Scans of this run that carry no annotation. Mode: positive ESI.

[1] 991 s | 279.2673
small [0-10%]: 166.9608, 222.9929, 243.2108. medium [10-40%]: 201.1541. large [40-100%]: 149.1154, 205.1520, 219.1386.

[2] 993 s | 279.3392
small [0-10%]: 215.2106, 237.8357, 243.1483, 255.8999, 265.0231. medium [10-40%]: 201.0478, 205.1266. large [40-100%]: 149.1057, 219.1527.

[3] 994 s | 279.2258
small [0-10%]: 223.2240, 233.1794, 243.1482, 263.2110. medium [10-40%]: 201.1308, 205.0923. large [40-100%]: 149.1251, 219.0940.

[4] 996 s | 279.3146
small [0-10%]: 205.2580, 243.1509, 261.0713. medium [10-40%]: 201.0554, 205.0738. large [40-100%]: 149.1552, 219.1112.

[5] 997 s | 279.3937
small [0-10%]: 173.1482, 191.1127, 199.0542, 255.9608. medium [10-40%]: 201.0958, 205.1464. large [40-100%]: 149.1220, 219.1107.

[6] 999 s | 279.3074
small [0-10%]: 167.1443, 201.1685, 215.2310, 217.1795, 223.1398, 233.2346, 261.2408. medium [10-40%]: 149.1270, 205.1254. large [40-100%]: 219.1027.

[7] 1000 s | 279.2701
small [0-10%]: 191.2420, 201.0724, 215.1805, 223.2108, 237.9608, 243.2732, 261.1904. large [40-100%]: 149.1368, 205.1665, 219.1064.

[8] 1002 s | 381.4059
small [0-10%]: 133.1681, 135.1570, 149.1617, 155.1168, 163.0886, 175.1949, 182.2290, 184.1147, 191.2370, 193.0919, 201.1480, 205.2014, 210.1170, 213.2430, 219.2098, 221.1542, 247.2241, 257.1489, 279.1726, 331.2108, 334.9698, 364.2702. medium [10-40%]: 169.1692, 173.2175, 179.1649, 181.2026, 187.1330, 199.1933, 225.2000, 233.1824, 275.2291, 293.1744. large [40-100%]: 197.1265, 215.1953, 243.1721, 261.2047.

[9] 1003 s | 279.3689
small [0-10%]: 243.1795, 261.2419. medium [10-40%]: 191.0871, 201.1383, 205.1415. large [40-100%]: 149.1083, 219.1045.

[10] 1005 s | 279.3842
small [0-10%]: 143.1168, 167.0852, 242.2413. medium [10-40%]: 201.1792, 205.1244. large [40-100%]: 149.1226, 219.1149.

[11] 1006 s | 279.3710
small [0-10%]: 166.0858, 201.1259, 215.0696, 231.1173, 261.0857. medium [10-40%]: 205.1636. large [40-100%]: 149.1591, 219.1442.

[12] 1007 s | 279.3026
small [0-10%]: 173.1171, 215.0858, 261.2227. medium [10-40%]: 201.1431, 205.1251. large [40-100%]: 149.1243, 219.1173.

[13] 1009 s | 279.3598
small [0-10%]: 144.9919, 197.1168, 198.9606, 201.2518, 215.1169, 223.1218, 261.2878. medium [10-40%]: 201.1081, 205.1727. large [40-100%]: 149.1120, 219.1444.

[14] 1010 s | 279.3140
small [0-10%]: 159.1482, 165.2107, 167.1791, 173.1361, 215.1483, 217.2422, 225.2108, 261.1479. medium [10-40%]: 201.0864, 205.1211. large [40-100%]: 149.1252, 219.1145.

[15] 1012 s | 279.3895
small [0-10%]: 191.2072, 201.1794, 215.1763, 261.2617. medium [10-40%]: 205.1577. large [40-100%]: 149.1267, 219.1287.

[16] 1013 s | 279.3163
small [0-10%]: 117.0857, 167.1171, 205.2142, 223.2108, 233.2100, 237.1792, 243.1267, 260.9920, 262.2733. medium [10-40%]: 201.1225, 205.0614. large [40-100%]: 149.1400, 219.1376.

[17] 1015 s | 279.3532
small [0-10%]: 189.1482, 201.1691, 261.1481, 264.1794. medium [10-40%]: 205.1627. large [40-100%]: 149.1086, 219.1191.

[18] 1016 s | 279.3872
small [0-10%]: 167.1542, 171.1483, 201.0299, 215.2109, 243.2103, 255.7108, 261.2119. large [40-100%]: 149.1671, 205.1593, 219.1570.

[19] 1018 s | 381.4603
small [0-10%]: 125.1480, 135.1570, 147.1887, 154.0542, 155.1149, 157.2008, 163.1720, 165.1791, 171.1233, 173.1440, 184.1531, 185.0231, 191.1130, 205.1740, 217.1896, 221.0581, 229.2229, 274.7739, 363.3019, 364.1103. medium [10-40%]: 161.0962, 179.2246, 181.1797, 187.1908, 197.1846, 199.1931, 201.2150, 215.1781, 225.1287, 233.1931, 247.1770, 275.1849, 279.2131, 293.2051. large [40-100%]: 243.1908, 261.1950.

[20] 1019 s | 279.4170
small [0-10%]: 171.0232, 173.1482, 201.1348, 237.1170. large [40-100%]: 149.1337, 205.1065, 219.1561.

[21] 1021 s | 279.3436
small [0-10%]: 201.1262, 237.1795. medium [10-40%]: 205.1360. large [40-100%]: 149.1116, 219.1217.

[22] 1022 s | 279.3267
small [0-10%]: 159.1483, 166.1169, 167.1169, 199.2420, 200.9011. large [40-100%]: 149.0975, 205.1583, 219.1365.

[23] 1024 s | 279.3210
small [0-10%]: 167.2108, 201.1735, 204.7730, 223.1170, 237.9610, 256.7733. medium [10-40%]: 205.1665. large [40-100%]: 149.1594, 219.1595.

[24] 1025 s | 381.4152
small [0-10%]: 142.1170, 143.0958, 159.1603, 161.1978, 163.1888, 165.1611, 184.1123, 201.0784, 217.1844, 219.1494, 221.1028, 229.1920, 231.2232, 233.2091, 247.2570, 257.0859, 265.3233, 279.2478, 325.2734, 363.2332, 364.2363. medium [10-40%]: 149.0908, 169.1999, 173.1689, 179.1864, 181.1740, 187.2195, 197.1858, 199.1749, 205.1755, 225.1397, 275.1724, 293.2441. large [40-100%]: 215.1654, 243.1722, 261.1755.

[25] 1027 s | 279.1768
small [0-10%]: 167.0596, 195.1484, 261.1421. medium [10-40%]: 149.1081, 201.1974, 205.1518. large [40-100%]: 219.1391.

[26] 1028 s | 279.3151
small [0-10%]: 191.1795, 215.2418, 223.1170. medium [10-40%]: 201.1070, 205.0975, 261.1354. large [40-100%]: 149.1614, 219.1175.

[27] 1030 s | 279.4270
small [0-10%]: 167.0854, 233.0546. medium [10-40%]: 201.1383, 205.1125. large [40-100%]: 149.0986, 219.1552.

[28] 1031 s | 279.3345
small [0-10%]: 173.0892, 191.1495, 201.1035, 221.0544, 237.8671, 260.1790, 261.2408. large [40-100%]: 149.1436, 205.1013, 219.1234.

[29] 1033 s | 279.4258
small [0-10%]: 201.1363, 205.2040, 215.2731, 223.1723, 238.0490, 261.2077. medium [10-40%]: 205.0361. large [40-100%]: 149.1125, 219.1614.

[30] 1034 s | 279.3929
small [0-10%]: 175.1477, 199.2103, 215.2085, 233.2108. medium [10-40%]: 201.1422, 205.2379. large [40-100%]: 149.1123, 219.1535.

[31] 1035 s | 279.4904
small [0-10%]: 190.0256, 191.0544, 233.1480. medium [10-40%]: 150.1179, 201.1381, 261.2555. large [40-100%]: 149.1296, 205.1096, 219.1326.

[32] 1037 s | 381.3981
small [0-10%]: 137.1794, 155.2021, 161.1750, 182.2225, 183.1482, 189.1249, 199.1370, 209.2420, 221.1452, 229.2735, 231.2469, 242.2732, 363.3100, 364.1356, 365.2034. medium [10-40%]: 173.1913, 179.1602, 184.1626, 187.1758, 191.1605, 201.2293, 205.1381, 217.1859, 233.1570, 247.2299, 279.2463, 293.2413, 293.9032, 331.1231. large [40-100%]: 181.1794, 197.1494, 215.1958, 225.1964, 243.1536, 261.1666, 275.2420.

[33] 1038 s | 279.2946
small [0-10%]: 185.0547, 191.1135, 201.2215, 220.1796, 249.2733. medium [10-40%]: 201.1186, 205.1027. large [40-100%]: 149.1359, 219.1137.

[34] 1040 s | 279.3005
small [0-10%]: 261.2108. medium [10-40%]: 149.1065, 201.1185, 205.1864. large [40-100%]: 219.1022.

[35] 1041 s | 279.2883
small [0-10%]: 187.0541, 222.9472, 238.0546, 243.1792, 260.2731. medium [10-40%]: 201.0450. large [40-100%]: 149.1340, 205.1150, 219.1213.

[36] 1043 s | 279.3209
small [0-10%]: 201.1329, 217.0858, 223.1775. medium [10-40%]: 149.1080, 205.1063. large [40-100%]: 219.1346.

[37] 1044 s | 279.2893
small [0-10%]: 154.1169, 204.8080, 242.9727, 243.2059, 261.1369. medium [10-40%]: 201.1401, 205.2100. large [40-100%]: 149.1078, 219.1250.

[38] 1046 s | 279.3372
small [0-10%]: 173.2107, 175.1795, 201.1716, 204.0099, 223.1526, 255.9386, 258.2732. medium [10-40%]: 205.0875. large [40-100%]: 149.1516, 219.1252.

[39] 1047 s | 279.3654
small [0-10%]: 187.0547, 201.2286, 261.2333. medium [10-40%]: 205.1313. large [40-100%]: 149.1536, 219.1333.

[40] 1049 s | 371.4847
small [0-10%]: 210.1480, 317.3580, 355.1048. medium [10-40%]: 241.2921. large [40-100%]: 129.1685, 147.1666, 259.2404.

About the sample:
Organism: Chlosyne lacinia
Preparation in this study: Freeze-dried samples extracted with MeOH:H2O 7:3 with hydrocortisone internal standard; C18 column, water/acetonitrile with 0.1% formic acid gradient; Bruker amaZon SL ion trap, positive mode.
Sample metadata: method: positive mode, ion trap; material: pupae; extract: methanol:water 7:3
Dataset: C.lacinia e T. diversifolia
